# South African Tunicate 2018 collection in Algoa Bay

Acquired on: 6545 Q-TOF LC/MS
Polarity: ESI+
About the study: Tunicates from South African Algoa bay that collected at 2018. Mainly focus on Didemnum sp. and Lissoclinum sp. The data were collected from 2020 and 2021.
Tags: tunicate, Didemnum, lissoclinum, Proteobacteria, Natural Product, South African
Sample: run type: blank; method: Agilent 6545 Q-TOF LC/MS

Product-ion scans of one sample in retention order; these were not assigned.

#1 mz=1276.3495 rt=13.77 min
strong (>30%): 73.0469 147.0647 207.0316 221.0839 281.0495 341.0164 355.0695
medium (5-30%): 222.0850 282.0525 342.0172 356.0690 357.0641 429.0843 430.0870

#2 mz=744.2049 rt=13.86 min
strong (>30%): 221.0829 281.0499 429.0863 503.1073 504.1080 744.2026
medium (5-30%): 73.0465 147.0652 282.0519 295.1026 341.0168 355.0707 357.0649 506.1029

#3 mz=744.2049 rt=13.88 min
strong (>30%): 73.0467 147.0648 221.0849 281.0504 341.0186
medium (5-30%): 148.0657 207.0316 266.9989 282.0501 283.0474 326.9641 342.0172 355.0694 415.0329

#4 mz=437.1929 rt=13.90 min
strong (>30%): 226.2144 239.1554 437.1898
medium (5-30%): 212.0534
weak (<5%): 226.2764

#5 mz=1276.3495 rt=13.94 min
strong (>30%): 221.0826 281.0501 355.0692 357.0662 503.1091 577.1268 1097.5159 1276.3530
medium (5-30%): 101.0710 370.1248 727.1595 1232.9590 1259.3113 1260.3110

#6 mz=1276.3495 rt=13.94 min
strong (>30%): 147.0645 221.0837 281.0509 295.1022 341.0158 355.0697 356.0703 429.0891 503.1057
medium (5-30%): 73.0459 207.0331 282.0501 415.0365 430.0883

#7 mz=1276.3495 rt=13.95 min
strong (>30%): 73.0467 147.0638 207.0325 221.0849 266.9982 281.0513 341.0187 355.0669 415.0359
medium (5-30%): 208.0322 223.0815 282.0522 283.0506 356.0711

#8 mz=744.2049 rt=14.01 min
strong (>30%): 73.0465 147.0647 207.0330 221.0851 281.0509 341.0177 342.0178 415.0350
medium (5-30%): 74.0458 208.0322 266.9976 283.0483 326.9651 417.0296

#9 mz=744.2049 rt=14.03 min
strong (>30%): 281.0499 429.0876 503.1057 744.2053
medium (5-30%): 147.0648 221.0815 282.0513 355.0726 356.0669 415.0394 430.0892 431.0856 504.1085 505.1041

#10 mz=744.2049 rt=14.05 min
strong (>30%): 73.0463 147.0659 207.0321 281.0505 341.0160 355.0686
medium (5-30%): 147.0420 148.0670 195.0002 221.0856 266.9967 268.0020 282.0521 415.0367

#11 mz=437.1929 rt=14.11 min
strong (>30%): 437.1937
medium (5-30%): 325.1721

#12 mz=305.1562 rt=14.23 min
strong (>30%): 305.1573
medium (5-30%): 88.0405 112.1085 248.9057 258.2295 262.1538 265.0029
weak (<5%): 186.1060 230.0715 267.1294

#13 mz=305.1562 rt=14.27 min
strong (>30%): 305.1558
medium (5-30%): 249.2844

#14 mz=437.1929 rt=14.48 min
strong (>30%): 52.9406 100.0751 139.0716 148.1103 437.1967
medium (5-30%): 119.0857 264.8269 422.2454
weak (<5%): 52.9612

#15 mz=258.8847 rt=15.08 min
strong (>30%): 55.9332 56.9640 95.0588 111.8680 125.8773 127.8643 128.8938 143.8575 144.8643 178.0947
medium (5-30%): 112.1109 140.8720 174.1136 219.1260

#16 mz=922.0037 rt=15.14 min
strong (>30%): 922.0087
medium (5-30%): 565.9666 634.2292 742.5599 833.3864

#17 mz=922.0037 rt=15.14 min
strong (>30%): 197.1647 342.9225 431.7387 677.9623 922.0072
medium (5-30%): 142.9999 286.8462 316.8613 451.9509 453.9417 496.8775 677.9954 701.9677 789.9874
